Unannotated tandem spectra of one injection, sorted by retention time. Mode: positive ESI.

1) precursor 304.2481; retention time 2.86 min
over 30%	69.0701, 111.1165
10 to 30%	55.0544, 199.1687
up to 10%	53.0024, 83.0851, 91.0544

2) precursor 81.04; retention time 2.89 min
over 30%	53.9978, 54.0343

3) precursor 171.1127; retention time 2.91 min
over 30%	125.1077, 171.1135
10 to 30%	57.0574, 72.0447, 89.0707
up to 10%	55.0543, 83.0851, 84.0810, 108.0805, 112.0757, 126.0916, 142.0865, 154.0867

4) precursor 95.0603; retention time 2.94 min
over 30%	53.9978, 54.0343, 95.0602
up to 10%	68.0497

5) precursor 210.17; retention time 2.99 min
over 30%	59.0494
10 to 30%	117.0904, 128.9524, 150.0671, 168.0762
up to 10%	50.9900, 119.0941, 124.8705, 126.9175, 152.0072, 169.0330, 193.1426

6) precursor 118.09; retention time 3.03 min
over 30%	58.0656, 59.0731
up to 10%	61.0243, 63.0849

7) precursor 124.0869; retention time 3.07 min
over 30%	124.0866
10 to 30%	83.0600
up to 10%	57.0169, 63.9637, 113.1468

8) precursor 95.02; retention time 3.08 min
over 30%	53.9978, 54.0344
up to 10%	68.0497

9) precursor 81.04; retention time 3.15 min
over 30%	54.0343
10 to 30%	53.9978

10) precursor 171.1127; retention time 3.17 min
over 30%	125.1075, 171.1132
10 to 30%	57.0574, 72.0445, 89.0707
up to 10%	55.0543, 83.0851, 84.0810, 108.0805, 110.0838, 154.0867

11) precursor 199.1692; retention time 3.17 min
over 30%	69.0701, 111.1164
10 to 30%	55.0545
up to 10%	53.0027, 57.0704, 74.0964, 83.0851, 121.9667, 123.9636, 144.9814, 158.1549, 199.1687

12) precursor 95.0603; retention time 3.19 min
over 30%	53.9978, 54.0343
10 to 30%	95.0601
up to 10%	68.0496

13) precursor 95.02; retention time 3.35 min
over 30%	53.9979, 54.0344
up to 10%	68.0492

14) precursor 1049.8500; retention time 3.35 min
over 30%	89.0055, 143.0165, 145.0113
10 to 30%	115.0216, 144.0196, 329.2134, 330.2195
up to 10%	73.0283, 90.0087, 91.0018, 105.0009, 117.0175, 146.0152, 161.0265, 331.2179, 332.2141

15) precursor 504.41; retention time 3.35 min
over 30%	55.0183, 89.0052, 143.0161
10 to 30%	115.0216
up to 10%	57.0701, 73.0283, 423.8687

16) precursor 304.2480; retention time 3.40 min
over 30%	69.0700, 111.1164
10 to 30%	55.0548, 199.1687
up to 10%	53.0027, 91.0544

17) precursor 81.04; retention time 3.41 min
over 30%	53.9978, 54.0343
up to 10%	76.8995

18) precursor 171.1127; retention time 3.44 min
over 30%	125.1077, 171.1135
10 to 30%	72.0446, 84.0803, 89.0707
up to 10%	55.0043, 55.0543, 57.0574, 58.0655, 68.0497, 83.0851, 84.0854, 108.0805, 112.0758, 117.0222, 153.1027

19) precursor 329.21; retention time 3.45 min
over 30%	55.0184, 89.0057, 98.9839, 143.0165
10 to 30%	115.0215
up to 10%	76.9725, 163.1704, 172.1822, 191.8784, 237.8524, 292.2013

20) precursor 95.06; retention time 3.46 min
over 30%	53.9978, 54.0343
10 to 30%	95.0601
up to 10%	67.0289

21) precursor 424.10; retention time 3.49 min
over 30%	206.0796, 207.0912, 208.0953, 260.0270, 288.0244
10 to 30%	139.0544, 152.0620, 153.0656, 166.0752, 167.0722, 169.0638, 171.0690, 180.0814, 181.0847, 190.0651, 191.0693, 192.0821, 193.0855, 205.0759, 232.0318, 236.1019, 320.0489, 378.1544
up to 10%	165.0708, 193.0713, 342.1782, 378.0569, 424.0999

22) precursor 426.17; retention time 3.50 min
over 30%	206.0798, 207.0920, 208.0959
10 to 30%	152.0624, 153.0653, 165.0689, 166.0732, 180.0789, 181.0856, 190.0662, 191.0693, 193.0715, 193.0842, 205.0770, 236.1017, 342.1790, 380.1502
up to 10%	80.0492, 144.0259, 164.0576, 169.0644, 173.0643, 178.0633, 179.0704, 192.0651, 192.0803, 195.0638, 408.1626

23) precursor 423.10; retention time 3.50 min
over 30%	180.0815, 205.0769, 207.0916
10 to 30%	152.0625, 165.0707, 171.0691, 190.0662, 192.0802, 206.0833, 235.0968, 377.1531
up to 10%	140.0493, 142.0287, 153.0704, 163.0536, 164.0496, 167.0731, 169.0645, 177.0579, 178.0655, 179.0730, 191.0748, 192.0676, 196.0756, 258.1020, 259.0367, 287.0307, 341.1785

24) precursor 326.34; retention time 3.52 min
over 30%	189.8816, 280.8108, 326.3429
10 to 30%	62.9294, 64.9274, 191.8784, 303.8315
up to 10%	84.0876, 186.1850, 214.0608

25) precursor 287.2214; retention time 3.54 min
over 30%	69.0701, 111.1166
10 to 30%	55.0543
up to 10%	53.0027, 107.0521, 199.1688

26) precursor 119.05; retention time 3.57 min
over 30%	91.0543, 119.0498
10 to 30%	65.0387
up to 10%	111.9308

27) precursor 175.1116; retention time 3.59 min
over 30%	91.0544, 119.0496
10 to 30%	175.1118
up to 10%	65.0387, 105.0703, 115.0531, 131.0861

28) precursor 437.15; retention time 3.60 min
over 30%	180.0813, 190.0659, 205.0765, 207.0914
10 to 30%	152.0623, 163.0537, 165.0707, 169.0644, 192.0802, 206.0830, 235.0965, 391.1324
up to 10%	140.0493, 153.0704, 164.0496, 166.0650, 177.0579, 178.0655, 178.0767, 179.0726, 185.0480, 191.0717, 192.0676, 214.0637, 258.1019, 313.1419, 333.0886, 355.1560

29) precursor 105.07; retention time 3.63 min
over 30%	79.0544, 105.0701
10 to 30%	53.0389, 103.0546
up to 10%	85.9628

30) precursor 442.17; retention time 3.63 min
over 30%	152.0624, 180.0791, 181.0849, 190.0636, 191.0692, 205.0769, 206.0800, 207.0914, 208.0951
10 to 30%	153.0668, 165.0708, 193.0841, 235.1000, 236.1015, 340.1646, 378.1346, 406.1364
up to 10%	117.9741, 140.9274, 154.0740, 170.0696, 178.0632, 192.0650, 192.0802, 232.0964, 237.0472, 281.0920, 293.1081

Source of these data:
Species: Homo sapiens
Mass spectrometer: Q Exactive
Material: urine
Method: pHILIC, Q Exactive, positive mode MS/MS
Clinical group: resistant hypertension patients
Smoking: ExSmoker
Extract: chloroform/methanol/water (1:3:1)
Data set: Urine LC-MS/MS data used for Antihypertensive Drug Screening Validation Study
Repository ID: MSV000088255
